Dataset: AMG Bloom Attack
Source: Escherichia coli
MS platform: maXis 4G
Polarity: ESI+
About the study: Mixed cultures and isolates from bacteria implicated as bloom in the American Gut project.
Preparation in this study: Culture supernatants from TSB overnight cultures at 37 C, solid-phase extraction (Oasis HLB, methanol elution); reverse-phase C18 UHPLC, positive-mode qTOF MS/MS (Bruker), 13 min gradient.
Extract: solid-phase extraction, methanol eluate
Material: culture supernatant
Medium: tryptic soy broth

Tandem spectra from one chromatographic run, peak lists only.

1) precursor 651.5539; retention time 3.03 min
86.118 : 2 | 130.085 : 4 | 147.118 : 13 | 169.182 : 2 | 184.185 : 2 | 215.198 : 4 | 227.167 : 4 | 229.217 : 2 | 230.174 : 3 | 244.198 : 100 | 245.201 : 10 | 246.202 : 2 | 309.267 : 14 | 310.272 : 2 | 408.363 : 5 | 409.367 : 2 | 439.361 : 2 | 440.370 : 2

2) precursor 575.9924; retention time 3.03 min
84.069 : 23 | 86.120 : 23 | 116.101 : 37 | 120.113 : 32 | 154.130 : 18 | 197.222 : 39 | 215.199 : 29 | 217.196 : 20 | 225.223 : 28 | 227.165 : 34 | 229.218 : 44 | 230.182 : 18 | 233.192 : 30 | 245.187 : 17 | 342.277 : 26 | 344.277 : 100 | 345.287 : 17 | 455.392 : 37

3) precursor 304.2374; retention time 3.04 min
105.099 : 6 | 119.103 : 6 | 132.116 : 8 | 146.137 : 6 | 156.122 : 5 | 171.113 : 12 | 174.139 : 4 | 186.143 : 9 | 188.192 : 24 | 192.153 : 5 | 230.143 : 100 | 231.148 : 15 | 234.213 : 24 | 258.218 : 9 | 259.220 : 4 | 286.221 : 42 | 287.229 : 12 | 304.237 : 33

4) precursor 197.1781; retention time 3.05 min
98.075 : 2 | 100.098 : 2 | 108.093 : 2 | 111.074 : 2 | 113.101 : 3 | 121.109 : 3 | 122.114 : 3 | 123.124 : 46 | 135.126 : 4 | 136.136 : 7 | 141.177 : 6 | 148.133 : 2 | 149.148 : 49 | 149.170 : 3 | 150.155 : 6 | 154.113 : 14 | 169.180 : 5 | 197.177 : 100

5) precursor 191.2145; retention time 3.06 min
77.079 : 13 | 102.124 : 1 | 108.097 : 1 | 113.986 : 1 | 115.141 : 100 | 116.147 : 12 | 117.124 : 5 | 132.117 : 1 | 134.120 : 1 | 142.151 : 1 | 145.120 : 2 | 148.080 : 1 | 148.114 : 2 | 166.129 : 1 | 173.200 : 5 | 191.215 : 8

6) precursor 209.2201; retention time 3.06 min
86.117 : 4 | 98.083 : 3 | 115.036 : 2 | 115.142 : 25 | 121.107 : 5 | 122.116 : 5 | 123.124 : 3 | 133.050 : 4 | 134.126 : 2 | 135.125 : 10 | 136.132 : 2 | 149.086 : 4 | 153.142 : 47 | 154.147 : 7 | 179.201 : 3 | 191.207 : 15 | 194.198 : 2 | 209.220 : 100

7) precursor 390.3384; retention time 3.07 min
86.118 : 8 | 117.088 : 4 | 120.110 : 17 | 121.113 : 4 | 130.098 : 9 | 132.114 : 33 | 159.140 : 5 | 188.191 : 99 | 189.194 : 13 | 231.206 : 8 | 245.228 : 30 | 246.233 : 5 | 255.213 : 5 | 273.229 : 47 | 274.230 : 8 | 277.225 : 100 | 278.229 : 18 | 390.338 : 82

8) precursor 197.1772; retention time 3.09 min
84.100 : 3 | 95.111 : 3 | 98.083 : 6 | 100.098 : 2 | 105.100 : 4 | 112.053 : 2 | 123.124 : 3 | 124.140 : 5 | 125.080 : 3 | 149.146 : 2 | 153.100 : 5 | 154.049 : 2 | 154.113 : 19 | 165.120 : 2 | 169.119 : 4 | 169.175 : 9 | 180.148 : 2 | 197.178 : 100

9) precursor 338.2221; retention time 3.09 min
103.077 : 10 | 116.097 : 13 | 118.095 : 7 | 119.102 : 8 | 120.112 : 8 | 130.097 : 10 | 171.108 : 7 | 222.181 : 21 | 246.187 : 8 | 260.170 : 10 | 261.175 : 6 | 268.198 : 28 | 274.190 : 53 | 275.193 : 11 | 305.187 : 9 | 320.207 : 100 | 321.212 : 14 | 338.221 : 32

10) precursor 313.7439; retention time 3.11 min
86.116 : 21 | 116.097 : 100 | 132.084 : 5 | 160.089 : 19 | 178.103 : 98 | 179.108 : 6 | 183.194 : 11 | 185.114 : 4 | 186.142 : 6 | 188.091 : 11 | 205.119 : 6 | 206.105 : 62 | 207.109 : 11 | 231.138 : 5 | 273.200 : 96 | 274.202 : 17 | 301.202 : 66 | 302.206 : 7

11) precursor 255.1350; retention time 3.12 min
127.085 : 2 | 128.079 : 2 | 140.083 : 1 | 153.091 : 1 | 154.099 : 22 | 155.099 : 5 | 167.098 : 1 | 179.102 : 2 | 180.109 : 2 | 181.117 : 68 | 182.121 : 10 | 209.120 : 25 | 210.122 : 3 | 227.134 : 84 | 228.137 : 15 | 237.119 : 12 | 238.120 : 2 | 255.135 : 100

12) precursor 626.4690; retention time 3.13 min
116.095 : 16 | 160.086 : 13 | 178.100 : 52 | 183.190 : 41 | 188.087 : 13 | 206.102 : 42 | 211.191 : 70 | 212.194 : 7 | 229.205 : 6 | 273.195 : 97 | 274.198 : 15 | 301.197 : 62 | 302.200 : 10 | 326.280 : 100 | 327.284 : 17 | 398.271 : 79 | 399.273 : 18 | 511.379 : 20
